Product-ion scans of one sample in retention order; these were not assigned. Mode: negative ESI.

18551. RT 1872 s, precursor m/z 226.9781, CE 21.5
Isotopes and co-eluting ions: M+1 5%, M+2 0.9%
68.9942:8 112.9842:100

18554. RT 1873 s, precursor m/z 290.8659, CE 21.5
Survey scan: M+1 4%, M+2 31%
71.0030:4 164.8882:12 258.8757:100

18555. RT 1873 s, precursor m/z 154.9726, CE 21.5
58.9899:10 60.9856:28 68.9942:20 112.9842:100

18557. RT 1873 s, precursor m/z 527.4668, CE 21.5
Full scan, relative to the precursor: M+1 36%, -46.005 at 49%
91.0204:3 112.9841:4 115.9195:2 116.9278:1 185.8491:1 197.9228:2 212.9099:8 215.9316:2 241.9132:10 281.8543:1 289.9375:1 325.8434:2 417.8568:1 435.4210:4 471.5784:1 491.1258:2 522.2609:1 527.4664:100

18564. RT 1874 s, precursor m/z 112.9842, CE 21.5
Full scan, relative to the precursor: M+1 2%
68.9942:100 112.9843:9

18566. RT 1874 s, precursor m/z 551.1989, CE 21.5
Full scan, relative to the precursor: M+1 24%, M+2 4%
68.9942:12 112.9842:100

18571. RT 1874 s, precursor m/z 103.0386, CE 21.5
57.0331:100 59.0488:25 61.9869:6 100.9242:5 103.0387:21

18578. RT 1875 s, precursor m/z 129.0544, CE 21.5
52.9622:20 61.9869:40 71.0699:44 71.0750:74 71.0785:48 85.0279:100 101.0224:28

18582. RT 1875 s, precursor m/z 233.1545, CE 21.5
83.0490:1 112.9843:11 117.9265:1 120.0808:2 137.0033:2 138.9988:37 142.9351:2 144.9516:2 157.8840:4 158.8929:3 159.0657:2 159.8930:4 176.9410:2 183.1883:1 188.9420:8 200.8656:4 200.9392:11 201.8641:4 201.9402:16 233.1554:100

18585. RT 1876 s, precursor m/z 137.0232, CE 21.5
86.9215:5 93.0331:100 93.0443:17 108.0203:24 137.0234:90

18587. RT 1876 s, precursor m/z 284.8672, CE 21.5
70.8967:7 70.9009:3 112.9842:7 158.8896:8 252.8772:100

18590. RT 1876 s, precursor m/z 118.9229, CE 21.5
56.0038:2 61.9866:4 70.0585:21 100.9244:6 118.9230:100

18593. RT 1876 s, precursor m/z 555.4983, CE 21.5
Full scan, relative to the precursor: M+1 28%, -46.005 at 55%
91.0208:4 93.0170:2 133.0679:2 198.9616:1 463.4557:4 555.4980:100

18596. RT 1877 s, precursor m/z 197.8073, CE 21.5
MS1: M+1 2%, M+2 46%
61.9870:1 101.9796:1 103.9752:5 112.9843:3 160.8411:10 162.8381:25 197.8074:100

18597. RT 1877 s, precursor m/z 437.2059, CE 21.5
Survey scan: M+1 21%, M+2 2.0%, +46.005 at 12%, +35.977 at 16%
68.9942:9 112.9843:100

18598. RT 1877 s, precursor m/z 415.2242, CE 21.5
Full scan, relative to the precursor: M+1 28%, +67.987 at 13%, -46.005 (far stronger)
79.0421:80 112.9843:100 124.0900:93 212.9100:100

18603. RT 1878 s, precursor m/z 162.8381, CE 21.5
71.0124:2 118.9915:8 119.0123:2 119.0491:6 162.8382:100

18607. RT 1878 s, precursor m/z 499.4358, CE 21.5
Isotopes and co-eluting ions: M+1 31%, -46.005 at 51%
61.9870:2 91.0204:2 94.0900:2 104.8688:2 112.9620:2 112.9842:11 407.3878:4 499.4354:100

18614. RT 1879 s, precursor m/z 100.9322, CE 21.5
51.9512:2 57.0333:3 70.0502:19 78.9821:2 100.9321:100

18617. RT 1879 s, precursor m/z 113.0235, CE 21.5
68.9943:100

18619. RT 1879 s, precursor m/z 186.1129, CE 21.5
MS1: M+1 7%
69.9481:22 73.9003:2 78.0158:2 99.9245:3 112.9843:6 125.0959:57 142.8973:14 148.8642:4 158.8922:16 186.1128:100

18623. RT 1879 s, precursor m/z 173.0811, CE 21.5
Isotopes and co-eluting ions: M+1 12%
57.0331:5 59.0124:7 76.9575:4 78.9532:8 111.0802:56 112.9844:13 116.9267:4 127.0755:3 127.1117:5 128.8788:3 129.0549:4 129.0903:7 129.8776:5 156.8936:4 173.0811:100

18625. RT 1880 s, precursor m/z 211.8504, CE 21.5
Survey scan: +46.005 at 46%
179.8584:100 180.8583:47 211.8485:15

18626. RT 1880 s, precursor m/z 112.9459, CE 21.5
68.9942:100

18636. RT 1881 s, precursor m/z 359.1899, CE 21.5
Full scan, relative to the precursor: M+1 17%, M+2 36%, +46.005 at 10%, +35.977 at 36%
84.9102:18 98.0347:22 112.9842:56 233.1658:100 295.1817:58

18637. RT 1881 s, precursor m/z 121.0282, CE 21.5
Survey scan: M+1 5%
61.9869:3 85.0070:3 94.0283:4 95.1035:3 121.0282:100

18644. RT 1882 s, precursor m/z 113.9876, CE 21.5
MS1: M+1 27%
57.0330:3 59.0487:6 68.9943:100 69.9976:84 113.9878:16

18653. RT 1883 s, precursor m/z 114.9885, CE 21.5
68.9942:100 70.0733:36 71.0123:14 97.9300:7 99.9242:41 114.9887:5

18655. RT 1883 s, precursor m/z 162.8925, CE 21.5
71.0544:7 71.8757:1 89.9187:1 91.0208:2 94.8896:1 118.9914:5 119.0492:4 141.8736:1 162.8925:100

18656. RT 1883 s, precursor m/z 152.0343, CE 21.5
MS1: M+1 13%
73.9937:2 88.8995:2 108.0442:3 109.0282:2 122.0357:3 152.0342:100

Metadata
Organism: Solanum lycopersicum
Acquired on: Thermo Q Exactive Plus Orbitrap
Preparation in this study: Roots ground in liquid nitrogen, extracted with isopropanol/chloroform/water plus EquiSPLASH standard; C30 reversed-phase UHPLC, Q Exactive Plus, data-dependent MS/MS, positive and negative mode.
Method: C30 reversed phase, negative mode
Extract: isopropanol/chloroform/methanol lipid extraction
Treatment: hypoxia (48 h waterlogging)
Strain: Moneymaker
Material: roots
Data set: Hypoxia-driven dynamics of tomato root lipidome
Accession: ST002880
